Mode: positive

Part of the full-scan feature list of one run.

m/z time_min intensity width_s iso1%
532.489 16.43 2.1e1 8 -
265.963 16.44 3.5e1 17 -
633.623 16.44 3.2e1 9 -
692.705 16.44 2.8e1 15 -
704.709 16.44 2.3e1 5 -
613.177 16.44 2.2e1 12 -
498.504 16.44 2.0e1 4 -
359.237 16.44 1.8e1 4 -
677.676 16.44 1.7e1 6 -
541.559 16.44 1.7e1 4 -
626.197 16.44 1.6e1 7 -
243.885 16.44 1.4e1 5 -
545.474 16.44 1.2e1 4 -
562.533 16.45 4.4e1 18 -
624.205 16.45 3.9e1 10 -
441.307 16.45 3.5e1 13 -
413.268 16.45 3.2e1 6 -
625.205 16.45 2.9e1 4 -
678.689 16.45 2.7e1 3 -
102.127 16.45 2.6e1 14 -
520.485 16.45 2.6e1 5 -
586.533 16.45 2.3e1 6 -
549.517 16.45 2.3e1 6 -
639.230 16.45 2.1e1 4 -
506.472 16.45 2.0e1 5 -
527.540 16.45 1.6e1 13 -
746.760 16.45 1.4e1 4 -
355.285 16.45 1.3e1 3 -
596.606 16.46 4.5e1 4 -
574.541 16.46 3.5e1 4 -
605.592 16.46 3.2e1 3 -
589.562 16.46 2.8e1 10 -
706.712 16.46 2.6e1 9 -
670.640 16.46 2.5e1 5 -
600.536 16.46 2.1e1 6 -
469.919 16.46 1.5e1 5 -
643.608 16.46 1.5e1 4 -
691.705 16.46 1.4e1 5 -
671.628 16.46 1.4e1 6 -
750.545 16.46 1.4e1 5 -
147.937 16.46 1.2e1 6 -
146.985 16.46 3.6e1 7 -
628.592 16.46 3.5e1 10 -
577.559 16.46 3.4e1 5 -
510.500 16.46 2.9e1 13 -
672.645 16.46 2.7e1 5 -
572.515 16.46 2.6e1 6 -
712.675 16.46 1.5e1 5 -
468.450 16.47 1.5e1 7 -
486.515 16.47 9.1e0 4 -
648.651 16.48 4.9e1 12 -
593.582 16.48 4.6e1 17 -
664.670 16.48 4.1e1 10 -
678.680 16.48 3.6e1 3 -
500.523 16.48 1.9e1 5 -
182.963 16.48 1.9e1 4 -
533.481 16.48 1.8e1 8 -
399.315 16.48 1.8e1 7 -
419.310 16.48 1.0e1 4 -
616.581 16.49 3.9e1 7 -
588.555 16.49 3.9e1 4 -
630.598 16.49 3.8e1 10 -
551.534 16.49 3.4e1 11 -
597.626 16.49 3.0e1 8 -
674.650 16.49 3.0e1 3 -
631.597 16.49 3.0e1 8 -
734.757 16.49 1.6e1 5 -
617.140 16.49 1.3e1 5 -
483.469 16.49 1.0e1 7 -
550.530 16.50 4.9e1 6 -
158.964 16.50 3.3e1 11 -
574.521 16.50 3.3e1 6 -
647.626 16.50 2.5e1 2 -
149.023 16.50 1.3e1 3 -
742.702 16.50 1.1e1 3 -
385.292 16.50 1.0e1 5 -
607.603 16.51 3.3e1 6 -
512.521 16.51 2.7e1 12 -
184.985 16.51 2.0e1 8 -
645.627 16.51 1.8e1 4 -
515.358 16.51 1.6e1 4 -
136.027 16.51 1.4e1 7 -
229.144 16.51 3.6e1 13 -
637.657 16.51 2.8e1 7 -
528.539 16.51 1.3e1 4 -
112.085 16.51 1.3e1 9 -
571.489 16.51 1.1e1 5 -
565.551 16.52 3.3e1 18 -
430.917 16.52 2.1e1 6 -
487.354 16.52 1.5e1 4 -
536.520 16.53 4.3e1 3 -
588.544 16.53 3.2e1 2 -
628.574 16.53 2.8e1 5 -
689.676 16.53 2.3e1 15 -
700.660 16.53 2.0e1 7 -
170.101 16.53 1.1e1 4 -
304.300 16.53 9.7e0 9 -
554.565 16.54 4.8e1 6 -
430.907 16.54 2.7e1 13 -
647.638 16.54 2.6e1 4 -
182.190 16.54 2.5e1 24 -
621.436 16.54 2.4e1 4 -
716.721 16.54 1.8e1 7 -
185.115 16.54 1.3e1 11 -
129.990 16.55 3.2e1 7 -
534.506 16.55 3.0e1 12 -
471.330 16.55 2.8e1 14 -
598.629 16.55 1.9e1 6 -
519.468 16.55 1.2e1 3 -
653.574 16.55 1.0e1 4 -
662.663 16.56 4.4e1 11 -
579.566 16.56 3.6e1 5 -
688.668 16.56 3.1e1 8 -
589.547 16.56 2.6e1 7 -
586.525 16.56 2.4e1 4 -
514.531 16.56 1.5e1 6 -
685.628 16.56 1.4e1 3 -
326.878 16.56 1.2e1 4 -
574.534 16.57 3.3e1 6 -
591.566 16.57 3.1e1 14 -
577.542 16.57 3.1e1 5 -
427.295 16.57 2.8e1 8 -
537.514 16.57 2.8e1 13 -
603.569 16.57 2.4e1 9 -
563.527 16.57 2.3e1 5 -
625.547 16.57 1.6e1 3 -
601.539 16.57 1.5e1 6 -
582.465 16.57 1.2e1 4 -
524.513 16.57 4.2e1 2 39
609.623 16.57 3.7e1 5 -
660.636 16.57 3.4e1 4 -
638.661 16.57 3.3e1 4 -
686.646 16.57 1.9e1 5 -
643.592 16.57 1.8e1 6 -
493.454 16.57 1.2e1 4 -
265.967 16.58 4.7e1 11 -
548.525 16.58 3.9e1 7 -
526.538 16.58 3.3e1 5 -
595.602 16.58 3.2e1 9 -
652.660 16.58 3.1e1 3 -
617.590 16.58 2.2e1 9 -
640.572 16.58 1.8e1 4 -
365.895 16.58 1.3e1 3 -
692.700 16.59 3.0e1 5 -
690.689 16.59 2.9e1 8 -
649.648 16.59 2.5e1 8 -
583.592 16.59 2.3e1 6 -
186.152 16.59 1.5e1 6 -
636.644 16.60 4.9e1 21 -
129.988 16.60 4.1e1 22 -
658.621 16.60 3.5e1 4 -
630.606 16.60 3.4e1 6 -
569.578 16.60 2.9e1 4 -
551.536 16.60 2.7e1 5 -
670.619 16.60 2.2e1 8 -
520.483 16.60 2.1e1 7 -
718.708 16.60 2.0e1 5 -
498.495 16.60 1.9e1 4 -
640.677 16.60 1.7e1 5 -
706.745 16.60 1.4e1 4 -
676.674 16.61 3.4e1 7 -
588.552 16.61 3.2e1 4 -
704.714 16.61 2.2e1 12 -
665.682 16.61 2.1e1 4 -
623.626 16.62 3.0e1 5 -
656.610 16.62 2.8e1 5 -
680.705 16.62 2.4e1 8 -
663.651 16.62 2.1e1 4 -
569.590 16.62 1.9e1 4 -
482.456 16.62 1.5e1 4 -
619.458 16.62 1.3e1 3 -
257.140 16.62 1.2e1 10 -
537.916 16.62 1.0e1 4 -
607.605 16.62 4.1e1 6 -
586.535 16.62 1.6e1 3 -
497.480 16.62 1.1e1 4 -
468.460 16.62 1.1e1 7 -
715.209 16.62 1.0e1 8 -
579.565 16.63 3.1e1 4 -
304.975 16.63 3.0e1 6 -
611.631 16.63 2.1e1 4 -
732.737 16.63 1.9e1 5 -
496.485 16.63 1.8e1 3 -
621.432 16.64 2.1e1 4 -
143.962 16.64 1.4e1 5 -
559.385 16.64 1.3e1 3 -
480.451 16.64 1.2e1 4 -
667.695 16.64 1.2e1 6 -
157.087 16.64 1.0e1 2 -
672.638 16.65 3.4e1 6 -
664.667 16.65 3.2e1 6 -
642.592 16.65 2.8e1 3 -
563.529 16.65 2.6e1 4 -
520.264 16.65 2.3e1 5 -
338.346 16.65 2.1e1 9 -
523.492 16.65 2.1e1 6 -
597.618 16.65 2.0e1 3 -
717.705 16.65 1.3e1 4 -
150.023 16.65 1.2e1 4 -
259.156 16.65 1.2e1 7 -
